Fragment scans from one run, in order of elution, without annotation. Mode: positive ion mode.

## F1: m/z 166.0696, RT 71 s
{"peaks": [[120.0803,1000],[103.0543,573],[79.0544,106],[121.0830,99],[91.0535,92],[93.0685,78],[77.0388,75],[107.0477,53],[104.0546,33],[119.0711,23],[123.0052,22],[120.1402,21]]}

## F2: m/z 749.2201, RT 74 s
{"peaks": [[195.0643,1000],[213.0751,852],[196.0702,187],[214.0811,123],[357.1115,100],[177.0541,91],[167.0674,72],[149.0563,64],[325.1182,48],[121.0733,47],[178.0550,40],[339.1535,39]]}

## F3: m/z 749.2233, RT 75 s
{"peaks": [[195.0650,1000],[213.0756,764],[214.0807,128],[196.0697,122],[177.0506,90],[167.0709,74],[149.0585,50],[325.1294,38],[357.1180,35],[121.0656,24],[339.1203,24],[150.0701,24],[408.9069,24],[375.1204,23]]}

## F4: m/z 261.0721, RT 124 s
{"peaks": [[170.0597,1000],[188.0720,298],[142.0679,147],[189.0736,60],[190.0733,56],[118.0748,54],[142.0969,52],[142.1245,48],[171.0700,46],[188.1235,44]]}

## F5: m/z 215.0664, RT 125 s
{"peaks": [[169.0753,1000],[144.0798,132],[170.0759,118],[167.0592,86],[168.0638,51],[118.0636,49]]}

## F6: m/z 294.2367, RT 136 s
{"peaks": [[100.0760,1000],[178.1568,993],[70.0648,398],[171.1489,267],[67.0533,219],[206.1541,196],[155.1193,196],[109.1015,145],[179.1645,136],[110.0968,135],[72.0816,127],[81.0692,119],[79.0524,80],[112.1096,79]]}

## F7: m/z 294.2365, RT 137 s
{"peaks": [[100.0750,1000],[178.1599,813],[70.0644,379],[206.1539,240],[72.0795,230],[155.1182,206],[67.0537,196],[171.1486,175],[179.1616,156],[109.1005,142],[110.0973,140],[81.0694,120],[112.1127,57],[79.0535,56]]}

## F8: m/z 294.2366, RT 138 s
{"peaks": [[100.0755,1000],[178.1588,785],[70.0647,360],[155.1172,216],[72.0811,210],[171.1473,196],[67.0544,179],[109.1006,168],[110.0963,158],[81.0702,125],[179.1636,117],[206.1564,97],[101.0780,75],[84.0805,60]]}

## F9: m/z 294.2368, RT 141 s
{"peaks": [[100.0759,1000],[178.1585,786],[70.0642,400],[110.0956,178],[67.0545,171],[206.1558,155],[72.0805,153],[155.1181,150],[171.1493,131],[109.0997,130],[81.0695,80],[101.0764,72],[179.1616,62],[112.1126,56]]}

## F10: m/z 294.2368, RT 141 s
{"peaks": [[100.0755,1000],[178.1587,890],[70.0640,418],[155.1182,248],[72.0790,210],[67.0538,192],[110.0969,180],[171.1480,179],[206.1537,154],[109.1004,145],[81.0686,127],[179.1634,94],[156.1178,55],[84.0795,45]]}

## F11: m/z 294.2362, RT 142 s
{"peaks": [[178.1586,1000],[100.0755,987],[70.0644,321],[206.1556,223],[67.0542,199],[110.0973,196],[155.1183,191],[72.0816,182],[179.1618,153],[171.1488,148],[109.0995,143],[81.0695,104],[84.0794,56],[79.0537,55]]}

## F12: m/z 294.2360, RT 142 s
{"peaks": [[100.0766,1000],[178.1584,934],[70.0644,278],[72.0801,235],[110.0951,202],[67.0546,201],[155.1185,199],[171.1492,160],[109.1001,117],[206.1562,110],[179.1609,100],[169.1346,86],[81.0694,85],[101.0779,78]]}

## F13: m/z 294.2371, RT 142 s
{"peaks": [[100.0763,1000],[178.1589,1000],[70.0650,390],[72.0801,243],[67.0532,211],[155.1188,198],[206.1550,171],[110.0976,161],[81.0693,123],[109.1004,116],[179.1639,112],[171.1489,110],[79.0528,73],[72.0442,70]]}

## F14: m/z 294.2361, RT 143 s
{"peaks": [[100.0759,1000],[178.1582,941],[70.0647,363],[155.1162,283],[110.0954,203],[171.1507,190],[72.0807,185],[206.1538,183],[109.0990,176],[67.0535,160],[81.0687,115],[79.0534,102],[179.1615,96],[84.0803,73]]}

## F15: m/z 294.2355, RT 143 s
{"peaks": [[100.0759,1000],[178.1580,864],[70.0648,409],[171.1514,253],[110.0964,231],[206.1532,219],[72.0809,216],[155.1191,199],[67.0537,194],[109.1000,138],[179.1641,105],[81.0685,95],[112.1117,72],[101.0793,69]]}

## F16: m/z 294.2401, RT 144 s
{"peaks": [[178.1584,1000],[100.0761,891],[70.0646,444],[67.0535,255],[110.0966,206],[206.1543,201],[171.1492,165],[72.0809,154],[109.1008,152],[155.1168,149],[81.0698,135],[179.1677,65],[107.0850,64],[101.0800,60]]}

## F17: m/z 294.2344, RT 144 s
{"peaks": [[100.0758,1000],[178.1584,877],[70.0657,409],[72.0803,247],[155.1176,237],[110.0968,208],[171.1479,196],[206.1570,162],[109.1000,162],[67.0540,152],[179.1641,113],[81.0692,101],[112.1112,64],[101.0773,61]]}

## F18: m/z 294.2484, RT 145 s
{"peaks": [[100.0755,1000],[178.1593,781],[70.0649,354],[155.1166,206],[206.1527,191],[72.0806,184],[110.0956,172],[171.1503,172],[67.0565,164],[109.1007,112],[81.0706,108],[179.1624,102],[84.0782,89],[112.1139,59]]}

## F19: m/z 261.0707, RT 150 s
{"peaks": [[170.0596,1000],[188.0710,449],[171.0607,154],[142.0676,148],[145.0724,93],[74.0208,81],[118.0612,53],[144.0912,53]]}

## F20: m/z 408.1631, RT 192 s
{"peaks": [[162.0227,1000],[262.1088,243],[83.0871,231],[159.0842,229],[144.0094,183],[116.0143,149],[333.1549,98],[163.0232,93],[164.0234,76],[101.0976,66],[84.0439,59],[216.0477,59],[130.0545,51],[264.1020,48]]}

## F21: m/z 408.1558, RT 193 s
{"peaks": [[162.0216,1000],[159.0812,262],[262.1101,198],[84.0450,194],[83.0846,145],[116.0164,138],[144.0103,115],[179.0683,107],[163.0241,76],[333.1483,72],[245.0656,71],[145.0629,53],[177.0761,53]]}

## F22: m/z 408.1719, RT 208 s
{"peaks": [[162.0197,1000],[262.1124,248],[159.0864,227],[83.0859,156],[163.0225,106],[333.1415,88],[279.1293,85],[161.0867,68],[180.0738,67],[163.0523,65],[179.0773,64],[131.0869,51],[130.0550,50],[263.1151,47]]}

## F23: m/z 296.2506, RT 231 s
{"peaks": [[180.1736,1000],[100.0757,546],[155.1172,164],[181.1820,111],[110.1005,94],[72.0800,85],[208.1701,79],[171.1490,78],[70.0638,73],[169.1307,63],[69.0687,54],[172.1516,54],[84.0923,51]]}

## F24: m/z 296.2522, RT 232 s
{"peaks": [[180.1763,1000],[100.0747,600],[181.1768,234],[171.1497,173],[72.0806,123],[155.1145,105],[110.0963,100],[208.1731,86],[70.0664,63],[69.0679,55],[169.1311,53],[112.1087,42],[72.0430,40],[84.0802,40]]}

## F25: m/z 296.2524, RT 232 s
{"peaks": [[180.1732,1000],[100.0755,445],[181.1807,140],[171.1479,108],[155.1200,97],[208.1684,87],[110.0982,78],[72.0810,61],[101.0787,34],[112.1130,33],[70.0649,32],[169.1363,32],[123.1043,31],[279.2529,29]]}

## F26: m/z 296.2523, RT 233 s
{"peaks": [[180.1743,1000],[100.0748,471],[72.0795,124],[208.1707,116],[110.0972,112],[155.1176,109],[171.1500,102],[181.1779,100],[70.0649,50],[69.0699,37],[112.1121,33],[72.0419,27],[279.2420,25],[172.1458,23]]}

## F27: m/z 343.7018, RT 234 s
{"peaks": [[180.1736,1000],[296.2719,534],[179.0749,295],[72.0793,235],[208.1664,199],[135.0784,164],[100.0761,145],[181.1749,141],[161.0619,140],[109.0995,134],[151.0725,132],[297.2749,116],[110.0979,109],[191.1108,92]]}

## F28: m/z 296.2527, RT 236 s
{"peaks": [[180.1741,1000],[100.0758,505],[155.1175,132],[181.1796,128],[110.0991,110],[72.0798,106],[208.1694,95],[171.1526,78],[70.0664,63],[101.0801,27],[169.1328,26],[209.1725,23],[108.0797,21]]}

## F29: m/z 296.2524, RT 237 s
{"peaks": [[180.1743,1000],[100.0759,394],[208.1672,136],[155.1184,130],[181.1767,119],[72.0795,102],[171.1477,95],[110.0960,89],[70.0655,56],[108.0821,31],[69.0720,29],[169.1327,28],[84.0849,23]]}

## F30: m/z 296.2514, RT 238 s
{"peaks": [[180.1741,1000],[100.0752,414],[155.1163,140],[171.1487,117],[181.1769,114],[208.1651,109],[110.0972,86],[72.0800,73],[70.0644,64],[169.1307,28],[123.1023,23],[84.0799,22],[108.0823,22],[101.0788,21]]}

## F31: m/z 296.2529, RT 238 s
{"peaks": [[180.1750,1000],[100.0760,464],[171.1507,168],[181.1781,142],[155.1178,122],[208.1699,101],[72.0812,97],[110.0968,97],[70.0646,51],[279.2423,40],[112.1261,30],[172.1482,29],[169.1298,22],[112.1064,21]]}

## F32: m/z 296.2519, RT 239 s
{"peaks": [[180.1743,1000],[100.0760,532],[110.0956,152],[155.1172,130],[171.1472,119],[72.0786,104],[181.1807,100],[208.1688,99],[70.0649,92],[156.1226,34],[112.1103,26],[169.1305,26],[279.2788,25],[84.0822,21]]}

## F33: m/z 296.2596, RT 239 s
{"peaks": [[180.1747,1000],[100.0752,341],[181.1779,146],[155.1177,130],[110.0947,126],[208.1690,104],[171.1503,101],[72.0791,63],[70.0632,52],[113.0696,33],[279.2510,33],[169.1324,32],[69.0668,28],[72.0427,27]]}

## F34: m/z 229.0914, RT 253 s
{"peaks": [[81.0701,1000],[111.0433,697],[133.0656,527],[109.0652,396],[105.0699,362],[161.0593,287],[151.0777,263],[79.0523,198],[91.0560,197],[135.0796,189],[137.0597,182],[179.0695,179],[153.0540,177],[93.0697,144]]}

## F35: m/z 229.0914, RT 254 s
{"peaks": [[81.0690,1000],[111.0426,719],[133.0648,459],[105.0685,412],[109.0639,387],[79.0537,271],[161.0596,234],[135.0800,186],[153.0553,104],[179.0699,96],[151.0819,92],[137.0591,88],[103.0386,86],[82.0738,85]]}

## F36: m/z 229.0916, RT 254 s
{"peaks": [[81.0697,1000],[111.0439,813],[133.0652,556],[105.0696,500],[109.0634,350],[179.0685,247],[79.0522,234],[151.0761,209],[161.0587,182],[153.0541,174],[135.0780,162],[71.0119,117],[82.0706,102],[77.0377,100]]}

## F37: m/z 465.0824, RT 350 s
{"peaks": [[303.0505,1000],[304.0529,118],[85.0283,117],[145.0506,46],[305.0488,43],[127.0361,33],[97.0269,31],[153.1220,23],[69.0317,23],[117.0631,21]]}

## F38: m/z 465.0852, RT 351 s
{"peaks": [[303.0500,1000],[304.0558,151],[85.0275,136],[127.0388,61],[97.0285,47],[145.0471,28],[305.0605,26],[117.0904,22],[91.0389,20]]}

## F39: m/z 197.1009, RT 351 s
{"peaks": [[107.0845,1000],[105.0696,885],[133.1021,864],[91.0535,628],[93.0727,253],[95.0486,201],[79.0564,181],[161.0943,180],[119.0846,161],[179.1077,161],[135.1215,160],[134.1006,99],[121.0690,78],[95.0801,66]]}

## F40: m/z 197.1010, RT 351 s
{"peaks": [[133.1005,1000],[107.0854,731],[105.0693,647],[91.0535,493],[93.0700,282],[179.1059,270],[135.1164,239],[161.0946,228],[134.1078,187],[79.0550,171],[109.0997,157],[95.0515,133],[81.0691,124],[146.0715,107]]}

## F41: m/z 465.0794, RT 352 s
{"peaks": [[303.0497,1000],[304.0547,157],[85.0269,108],[145.0508,58],[97.0275,43],[127.0396,39],[109.0283,32],[305.0678,29],[69.0312,22],[303.1703,21]]}

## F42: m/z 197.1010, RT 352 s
{"peaks": [[133.1014,1000],[107.0858,664],[105.0694,562],[91.0540,438],[93.0706,302],[161.0943,265],[179.1091,239],[135.1154,207],[79.0545,200],[119.0833,186],[108.0848,123],[131.0845,122],[67.0549,117],[81.0710,116]]}

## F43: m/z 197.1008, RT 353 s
{"peaks": [[133.1019,1000],[105.0688,806],[107.0852,670],[91.0547,661],[93.0691,352],[179.1050,339],[79.0535,250],[161.0964,250],[119.0836,214],[109.0989,207],[135.1158,194],[109.0647,175],[95.0488,162],[81.0717,142]]}

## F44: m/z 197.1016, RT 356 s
{"peaks": [[133.1013,1000],[107.0858,844],[105.0704,706],[91.0542,562],[93.0697,377],[179.1064,248],[161.0963,215],[135.1169,187],[119.0844,158],[109.1018,108],[79.0535,103],[95.0845,98],[67.0534,96],[81.0736,92]]}

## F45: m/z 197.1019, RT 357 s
{"peaks": [[133.1004,1000],[105.0706,788],[107.0856,704],[91.0547,521],[179.1071,369],[93.0725,349],[161.0945,288],[135.1142,250],[81.0704,215],[95.0488,156],[119.0476,123],[109.1030,116],[77.0372,115],[134.1045,99]]}

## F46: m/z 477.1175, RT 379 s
{"peaks": [[163.0394,1000],[325.0905,151],[164.0412,130],[181.0462,113],[153.0550,51],[317.0602,49],[135.0398,37],[97.0296,31],[307.0847,24],[145.0704,21]]}

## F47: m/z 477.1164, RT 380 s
{"peaks": [[163.0386,1000],[325.0891,214],[164.0415,133],[153.0564,61],[97.0307,59],[135.0490,58],[317.0651,55],[181.0583,54],[127.0404,30],[120.0884,27],[326.1053,27],[109.0563,25],[153.1326,22],[307.0760,21]]}

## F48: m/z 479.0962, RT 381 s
{"peaks": [[163.0390,1000],[164.0419,170],[325.0923,136],[317.0706,117],[181.0472,51],[326.0954,50],[97.0275,41],[142.0943,38],[318.0850,36],[69.0382,34]]}

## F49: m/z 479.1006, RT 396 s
{"peaks": [[317.0683,1000],[318.0727,260],[85.0285,143],[97.0251,58],[145.0506,49],[319.0607,48],[87.0443,32],[127.0426,26],[316.1475,26],[302.0096,25],[391.0901,25]]}

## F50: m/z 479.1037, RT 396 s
{"peaks": [[317.0659,1000],[318.0703,214],[85.0285,102],[145.0510,58],[319.1098,38],[127.0397,36],[317.1663,35],[81.0319,29],[319.0628,24],[146.0630,22],[87.0448,21]]}

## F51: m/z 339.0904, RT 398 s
{"peaks": [[177.0553,1000],[231.1025,235],[249.1158,234],[145.0309,185],[205.1239,163],[178.0584,160],[203.1083,132],[277.1435,125],[259.1283,102],[101.0606,95],[149.0592,95],[241.1205,89],[159.1165,83],[259.1684,83]]}

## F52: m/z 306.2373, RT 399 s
{"peaks": [[84.0812,1000],[100.0759,375],[178.1558,349],[110.0981,282],[206.1541,262],[138.1283,204],[70.0645,172],[153.1028,115],[115.0893,108],[85.0860,103],[109.1061,95],[208.1940,93],[67.0539,84],[81.0726,80]]}

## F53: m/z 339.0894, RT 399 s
{"peaks": [[177.0557,1000],[145.0296,244],[178.0577,133],[249.1143,127],[97.0287,115],[203.1065,84],[159.0801,79],[117.0329,77],[259.1300,68],[231.0975,62],[231.1331,60],[241.1015,50],[232.1021,46],[171.1299,44]]}

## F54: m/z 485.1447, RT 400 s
{"peaks": [[177.0535,1000],[85.0279,482],[71.0486,305],[129.0558,260],[339.1032,155],[178.0545,115],[179.0643,82],[177.1215,57],[145.0346,55],[87.0280,52],[195.0689,52],[147.0666,50]]}

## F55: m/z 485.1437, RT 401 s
{"peaks": [[177.0546,1000],[85.0281,493],[71.0491,250],[178.0589,207],[339.1169,162],[147.0624,156],[86.0311,141],[129.0562,130],[179.0718,85],[145.0301,67],[127.0391,66],[157.1767,53],[195.0688,52],[325.1131,51]]}

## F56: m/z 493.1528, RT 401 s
{"peaks": [[177.0548,1000],[339.1129,239],[178.0625,161],[109.1033,54],[233.1697,53],[85.0283,46],[145.0244,45]]}

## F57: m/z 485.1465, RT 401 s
{"peaks": [[177.0555,1000],[85.0279,351],[71.0502,324],[129.0540,259],[339.1054,152],[178.0609,72],[147.0689,66],[195.0708,64],[179.0758,47],[157.1771,44],[137.0535,42],[322.1043,41],[97.0260,39]]}

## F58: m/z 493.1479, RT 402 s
{"peaks": [[177.0546,1000],[339.1093,180],[178.0572,129],[145.0295,119],[340.1058,77],[179.0552,58],[173.0694,46],[195.0654,37],[319.1425,37]]}

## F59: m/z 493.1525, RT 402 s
{"peaks": [[177.0546,1000],[339.1152,250],[178.0589,100],[97.0265,66],[145.0272,56],[341.1290,52],[287.1303,46],[340.1204,40]]}

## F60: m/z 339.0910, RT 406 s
{"peaks": [[177.0566,1000],[145.0261,260],[97.0298,108],[178.0566,95],[195.0602,71],[146.0341,44],[85.0270,37],[83.0840,33],[117.0361,31],[303.1659,26],[339.0869,25],[69.0328,24],[164.0621,24],[127.0351,22]]}

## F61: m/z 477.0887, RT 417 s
{"peaks": [[301.0700,1000],[302.0728,154],[163.0388,101],[402.8412,49],[377.1528,48],[303.0860,44],[286.1430,43]]}

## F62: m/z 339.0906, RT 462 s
{"peaks": [[177.0557,1000],[145.0277,345],[178.0544,144],[117.0341,135],[97.0238,92],[123.0521,83],[269.1594,74],[261.0914,63],[159.0851,61],[200.0938,55]]}

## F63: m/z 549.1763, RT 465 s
{"peaks": [[177.0538,1000],[178.0580,171],[339.1090,169],[321.0946,74],[161.0528,59],[321.0557,47]]}

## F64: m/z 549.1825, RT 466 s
{"peaks": [[177.0559,1000],[339.1050,206],[193.0858,107],[178.0596,97],[145.0289,66],[395.1113,36],[179.0695,31],[147.0469,30],[291.1164,30],[178.1126,27],[321.0865,26],[340.0731,24],[161.0625,24],[309.1153,23]]}

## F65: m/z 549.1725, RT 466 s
{"peaks": [[177.0544,1000],[178.0576,128],[339.1076,125],[193.0864,72],[145.0254,57],[321.0996,53],[340.1076,28],[183.1000,24],[95.0855,24],[161.0626,23],[322.1132,23],[133.0609,21],[195.0658,21],[179.0692,21]]}

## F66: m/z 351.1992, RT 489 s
{"peaks": [[229.1224,1000],[177.0925,636],[137.0586,591],[231.1375,302],[230.1272,295],[157.0633,238],[189.0918,236],[211.1102,216],[171.0813,179],[175.0749,179],[191.1064,176],[217.1201,168],[127.1102,155],[297.1868,146]]}

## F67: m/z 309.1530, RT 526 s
{"peaks": [[177.0903,1000],[137.0599,334],[159.0794,299],[163.0746,122],[178.0937,113],[151.0709,92],[189.0873,77],[255.1230,64],[191.1166,59],[117.0703,58],[227.1415,55],[256.1518,49],[91.0534,47],[231.1417,47]]}

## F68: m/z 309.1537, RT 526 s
{"peaks": [[177.0908,1000],[159.0822,231],[137.0622,197],[189.0877,142],[178.0949,125],[163.0750,112],[131.0835,99],[85.0635,91],[273.1492,85],[191.1006,82],[151.0752,78],[107.0851,70],[255.1289,67],[227.1403,64]]}

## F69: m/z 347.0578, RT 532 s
{"peaks": [[332.0534,1000],[95.0861,195],[225.0952,187],[161.0573,184],[220.1149,179],[333.0419,168],[161.1557,165],[175.1235,165],[267.1232,162],[217.0729,159],[199.1118,148],[233.1590,140],[332.1870,140],[137.0617,137]]}

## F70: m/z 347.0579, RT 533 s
{"peaks": [[332.0532,1000],[221.1309,191],[333.0503,144],[215.1144,142],[304.0459,132],[187.0804,130],[175.1205,120],[188.1056,112],[329.0506,104],[314.0361,89],[247.1145,87],[331.2045,87],[165.1323,86],[317.0298,84]]}

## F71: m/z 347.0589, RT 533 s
{"peaks": [[332.0560,1000],[221.1210,197],[333.0498,194],[220.1171,142],[329.2000,109],[109.1004,108],[127.0798,106],[152.0843,100],[317.0587,100],[331.0503,77]]}

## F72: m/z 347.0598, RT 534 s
{"peaks": [[332.0531,1000],[333.0576,143],[315.0603,111],[333.1180,106],[220.1626,89],[253.1630,80],[221.1257,79],[227.0947,70],[229.0805,68],[133.0938,67],[157.0993,65],[203.1277,63],[291.0968,63],[287.0551,62]]}

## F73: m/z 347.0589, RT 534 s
{"peaks": [[332.0529,1000],[333.0821,98],[315.0626,94],[333.0525,86],[317.0989,77],[213.0958,70],[334.0575,63],[221.1226,60],[197.0943,58],[223.0883,58],[263.0855,57],[314.0367,57],[173.1077,56],[243.1331,54]]}

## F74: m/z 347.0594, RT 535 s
{"peaks": [[332.0525,1000],[333.0514,256],[315.0483,114],[183.0338,98],[215.1044,89],[317.0371,89],[136.0501,76],[312.1409,74],[86.0731,69],[304.0497,66],[331.2342,63],[234.0893,61],[334.0452,61]]}

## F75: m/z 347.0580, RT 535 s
{"peaks": [[332.0542,1000],[333.0594,327],[213.0835,136],[183.0278,128],[315.0451,112],[286.0394,81],[243.1348,80],[225.1515,74],[85.0365,73],[291.0881,71],[223.1048,70],[248.1272,68],[263.0932,68],[81.0729,65]]}

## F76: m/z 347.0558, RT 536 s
{"peaks": [[332.0490,1000],[333.0585,153],[329.1657,131],[183.0261,101],[81.0701,100],[328.1226,100],[333.1239,97],[311.1562,96],[263.1387,87],[286.0499,82],[227.1134,79],[275.0387,79],[109.1019,74],[221.1186,73]]}

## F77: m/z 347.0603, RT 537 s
{"peaks": [[332.0520,1000],[333.0578,154],[231.1088,118],[248.1020,117],[283.1510,115],[243.1402,114],[286.0624,107],[213.0867,96],[287.0468,96],[207.1239,94],[129.0697,93],[216.1509,91],[173.1060,88],[227.1247,86]]}

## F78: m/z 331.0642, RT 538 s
{"peaks": [[298.0467,1000],[316.0585,972],[270.0529,751],[241.1210,337],[317.0691,313],[259.1263,264],[313.1928,262],[271.0569,234],[242.0598,225],[69.0698,223],[157.0634,223],[163.0775,198],[171.0860,195],[215.1049,189]]}

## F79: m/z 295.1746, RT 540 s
{"peaks": [[177.0897,1000],[137.0586,377],[191.1051,287],[159.0815,213],[151.0766,195],[178.0954,168],[163.0739,125],[173.0947,122],[171.0768,94],[69.0736,85],[95.0863,73],[217.1236,73],[131.0869,70],[153.1594,68]]}

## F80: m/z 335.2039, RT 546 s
{"peaks": [[177.0906,1000],[137.0594,392],[159.0835,174],[231.1452,166],[191.1103,163],[189.0882,159],[157.0663,147],[163.0744,109],[178.0988,91],[171.0871,87],[213.1364,87],[187.0761,82],[175.0730,80],[127.1123,78]]}

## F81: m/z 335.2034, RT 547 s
{"peaks": [[177.0907,1000],[137.0600,346],[231.1375,222],[159.0777,177],[191.1064,177],[163.0731,165],[213.1242,151],[189.0921,151],[157.0668,147],[175.0767,141],[171.0781,119],[69.0704,109],[229.1141,106],[127.1102,97]]}

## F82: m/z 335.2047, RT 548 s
{"peaks": [[177.0909,1000],[191.1074,262],[137.0606,212],[189.0892,180],[157.0645,172],[231.1371,165],[159.0807,143],[171.0838,138],[178.0952,136],[213.1311,133],[215.1019,112],[163.0740,95],[71.0493,93],[69.0673,84]]}

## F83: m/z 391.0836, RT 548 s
{"peaks": [[376.0782,1000],[358.0637,232],[330.0648,230],[302.0915,154],[377.0892,141],[375.0706,130],[359.0601,112],[347.0691,100],[183.0328,98],[331.0368,90],[286.0705,89],[361.0523,89],[331.0814,84]]}

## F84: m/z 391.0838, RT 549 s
{"peaks": [[376.0797,1000],[358.0725,311],[330.0713,298],[377.0853,232],[375.0667,207],[331.0713,188],[302.0706,187],[359.0607,155],[376.2801,76],[183.0406,75],[206.0533,67]]}

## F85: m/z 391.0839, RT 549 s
{"peaks": [[376.0771,1000],[358.0653,773],[330.0755,383],[377.0822,332],[375.0571,214],[377.1314,167],[331.0656,164],[302.0667,157],[361.0645,150],[359.0683,137],[346.0656,79],[303.0741,61]]}

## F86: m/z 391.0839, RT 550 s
{"peaks": [[376.0799,1000],[330.0751,369],[358.0648,298],[377.0853,272],[302.0791,226],[375.0678,149],[361.0576,141],[359.0723,70],[331.0775,68],[361.1221,68],[326.0382,62],[181.0403,60],[303.0715,57],[343.0365,56]]}

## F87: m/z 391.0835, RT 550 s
{"peaks": [[376.0790,1000],[358.0714,239],[377.0863,239],[330.0729,224],[302.0794,130],[375.0726,114],[331.0794,89],[315.0399,66],[359.0723,63],[362.0572,52],[361.0509,39],[303.0709,32],[332.0669,32],[343.0465,32]]}

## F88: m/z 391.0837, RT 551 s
{"peaks": [[376.0763,1000],[330.0709,307],[358.0668,306],[377.0788,249],[302.0794,151],[361.0580,98],[359.0677,93],[375.0712,83],[360.0781,72],[331.0774,66],[377.1591,45],[378.0696,45],[382.0316,45],[333.0573,37]]}

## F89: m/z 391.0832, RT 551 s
{"peaks": [[376.0815,1000],[358.0613,319],[330.0839,310],[375.0749,163],[377.0769,127],[359.0723,120],[302.0801,109],[378.0851,96],[361.0601,77],[331.0770,61],[302.1700,56],[287.1111,45],[331.2912,44],[331.1996,43]]}

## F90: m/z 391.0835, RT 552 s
{"peaks": [[376.0797,1000],[358.0685,347],[330.0739,335],[361.0715,151],[377.0822,132],[302.0746,127],[375.0701,111],[331.0807,109],[302.1295,83],[359.0921,79],[378.0786,74],[347.0902,68],[327.0558,65],[315.0477,60]]}

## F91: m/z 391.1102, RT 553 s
{"peaks": [[376.0781,1000],[330.0754,288],[377.0777,280],[358.0756,226],[375.0710,89],[331.0835,77],[378.0762,77],[183.0197,65],[302.0731,64],[347.0694,59],[323.8732,58],[346.0695,58],[327.0406,56]]}

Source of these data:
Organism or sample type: Eremophila elderi
Mass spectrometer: micrOTOF-Q II
Material: leaf extract
Setting: eremean
Phylogenetic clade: h12
Dataset: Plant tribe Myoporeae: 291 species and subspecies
